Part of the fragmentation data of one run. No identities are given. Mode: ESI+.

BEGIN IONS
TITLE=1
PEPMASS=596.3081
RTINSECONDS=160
70.065 12
86.060 4
131.081 4
169.134 3
215.139 100
216.142 12
247.176 5
334.209 7
455.213 39
456.216 8
465.232 6
596.302 3
END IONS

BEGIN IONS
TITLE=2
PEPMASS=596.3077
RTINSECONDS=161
70.065 14
72.080 3
86.060 4
131.081 5
169.134 4
215.139 100
216.142 11
247.176 6
314.172 4
334.209 7
455.213 41
456.216 8
465.230 6
596.308 4
END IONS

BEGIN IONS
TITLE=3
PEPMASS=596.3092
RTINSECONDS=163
70.065 14
86.060 3
89.108 3
131.082 4
155.081 4
169.134 5
215.139 100
216.143 12
230.115 4
314.172 4
334.208 6
337.225 3
455.214 31
456.217 7
465.232 6
594.322 7
END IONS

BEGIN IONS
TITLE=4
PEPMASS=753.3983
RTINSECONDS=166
70.064 9
86.060 16
88.076 7
105.102 18
113.071 7
114.055 6
131.081 10
157.098 8
185.092 5
219.061 5
263.172 13
350.204 8
481.227 10
737.404 8
753.397 100
END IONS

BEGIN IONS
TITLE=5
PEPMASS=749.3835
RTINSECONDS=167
247.176 5
334.208 7
360.196 4
465.230 6
737.403 100
738.406 39
739.408 8
END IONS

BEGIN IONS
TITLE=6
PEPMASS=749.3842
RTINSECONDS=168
244.165 3
247.176 6
334.209 8
360.192 4
465.232 5
737.403 100
738.406 39
739.409 9
END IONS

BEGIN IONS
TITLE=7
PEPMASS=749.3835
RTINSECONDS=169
247.176 7
334.210 6
465.231 6
737.402 100
738.406 38
739.408 10
END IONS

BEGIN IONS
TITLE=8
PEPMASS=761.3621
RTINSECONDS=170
157.097 5
185.092 4
229.154 7
247.176 6
758.375 10
759.376 7
761.361 100
END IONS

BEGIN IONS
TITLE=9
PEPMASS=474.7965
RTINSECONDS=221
70.065 21
147.076 4
171.076 14
183.149 3
219.080 8
229.155 100
230.158 10
244.129 15
474.797 5
END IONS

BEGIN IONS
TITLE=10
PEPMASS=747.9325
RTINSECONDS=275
70.065 10
120.081 4
127.087 5
155.082 15
166.087 5
183.150 6
197.129 5
211.145 9
215.139 4
229.155 100
230.158 13
233.129 5
244.166 8
261.124 8
263.139 16
302.151 8
308.197 5
326.172 10
360.192 6
376.223 5
391.199 4
399.204 3
489.236 12
490.238 4
530.298 80
531.302 26
532.304 5
END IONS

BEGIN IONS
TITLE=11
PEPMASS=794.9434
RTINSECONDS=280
127.087 3
155.082 12
229.155 100
230.158 13
302.150 9
376.224 6
530.298 64
531.301 20
532.305 4
END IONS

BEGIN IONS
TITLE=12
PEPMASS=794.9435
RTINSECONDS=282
127.087 4
155.082 13
229.155 100
230.159 13
302.151 9
376.224 6
530.298 66
531.302 21
532.304 4
END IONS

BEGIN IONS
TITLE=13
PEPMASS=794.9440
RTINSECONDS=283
127.086 4
155.081 13
229.155 100
230.158 13
302.150 10
376.223 7
399.204 3
530.297 67
531.301 21
532.303 4
END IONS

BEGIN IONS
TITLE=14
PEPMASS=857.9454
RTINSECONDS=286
120.081 5
229.156 16
244.129 17
245.130 5
341.182 100
342.185 17
344.180 5
530.297 15
531.301 5
857.944 81
END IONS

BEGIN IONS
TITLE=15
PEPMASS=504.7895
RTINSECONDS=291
70.065 22
72.080 4
86.096 3
101.071 5
133.061 5
169.134 3
197.128 4
198.124 4
213.087 8
226.119 17
230.113 100
231.116 11
325.187 4
339.203 6
468.245 5
504.789 4
END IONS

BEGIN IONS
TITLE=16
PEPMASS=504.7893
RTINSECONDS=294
70.065 23
72.081 4
101.071 5
133.061 4
197.129 5
198.125 4
213.087 9
226.119 17
230.114 100
231.117 11
325.188 4
339.203 6
468.246 5
504.790 3
END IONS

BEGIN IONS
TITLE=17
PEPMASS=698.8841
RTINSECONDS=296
70.065 19
133.061 6
155.081 6
183.150 9
197.129 3
211.145 8
213.087 9
226.119 9
229.155 10
230.114 78
231.117 10
244.130 5
245.129 6
263.149 3
337.225 11
365.218 7
391.197 9
396.259 4
698.883 100
END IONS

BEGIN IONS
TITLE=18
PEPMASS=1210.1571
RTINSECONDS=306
594.327 5
1001.508 100
1002.510 60
1003.513 17
1004.517 4
END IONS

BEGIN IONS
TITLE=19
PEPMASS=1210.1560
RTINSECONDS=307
594.326 4
1001.508 100
1002.511 57
1003.512 17
1004.515 4
END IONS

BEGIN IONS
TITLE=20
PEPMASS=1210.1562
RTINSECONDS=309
594.325 5
1001.506 100
1002.510 59
1003.513 18
1004.515 4
END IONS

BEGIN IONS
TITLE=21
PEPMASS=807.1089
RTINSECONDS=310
70.065 14
155.082 5
183.149 11
211.144 19
215.140 100
216.143 12
229.154 8
230.114 57
261.124 6
286.177 21
316.188 12
326.208 7
337.224 13
365.219 14
366.222 5
453.247 9
501.259 17
501.760 14
527.283 9
566.330 27
567.334 10
594.326 10
609.396 32
610.399 9
709.406 58
709.907 46
710.407 21
772.406 7
805.392 8
END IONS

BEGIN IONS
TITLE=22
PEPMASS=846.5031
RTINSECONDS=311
116.071 3
131.082 11
149.093 5
215.140 3
275.197 100
276.200 14
440.252 7
END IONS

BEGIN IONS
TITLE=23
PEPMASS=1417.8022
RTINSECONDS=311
566.330 1
790.413 1
852.485 2
1001.510 1
1417.805 100
END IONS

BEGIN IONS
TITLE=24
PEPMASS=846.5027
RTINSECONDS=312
131.082 10
149.092 4
275.197 100
276.200 15
440.251 3
END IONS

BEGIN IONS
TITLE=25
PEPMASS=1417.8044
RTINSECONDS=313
566.330 1
790.416 1
852.483 2
853.483 1
1001.507 1
1417.803 100
END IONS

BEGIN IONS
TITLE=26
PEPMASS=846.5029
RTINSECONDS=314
114.055 3
131.082 11
149.092 5
275.197 100
276.200 14
440.251 3
END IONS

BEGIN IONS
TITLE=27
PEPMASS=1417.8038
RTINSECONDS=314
566.332 1
790.413 1
791.417 1
852.479 2
853.486 1
1417.804 100
END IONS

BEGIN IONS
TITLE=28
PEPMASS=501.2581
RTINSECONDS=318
70.065 32
116.071 3
120.081 7
127.087 3
133.061 4
136.076 6
155.082 12
183.150 9
213.087 11
217.134 5
230.114 100
231.117 10
233.129 5
245.130 4
252.135 3
261.124 5
337.224 4
501.259 5
END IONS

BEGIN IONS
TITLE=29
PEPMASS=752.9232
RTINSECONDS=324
70.065 12
169.135 7
183.149 5
197.129 23
211.144 8
215.139 48
216.144 6
226.119 7
229.154 10
263.140 17
296.198 39
316.187 4
340.163 7
360.192 100
361.197 12
367.271 5
395.266 11
453.245 6
552.378 6
653.363 22
654.366 7
751.375 8
752.921 21
END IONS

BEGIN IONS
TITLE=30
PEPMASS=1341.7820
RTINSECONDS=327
383.229 9
552.377 4
790.412 100
791.415 44
792.418 10
END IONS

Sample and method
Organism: Burkholderia
Acquired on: impact
Extract: solid-phase extraction
Time: 24 h
Medium: LB
Strain: Burkholderia multivorans ATCC 17616
Title: Burkholderia trimethoprim LB
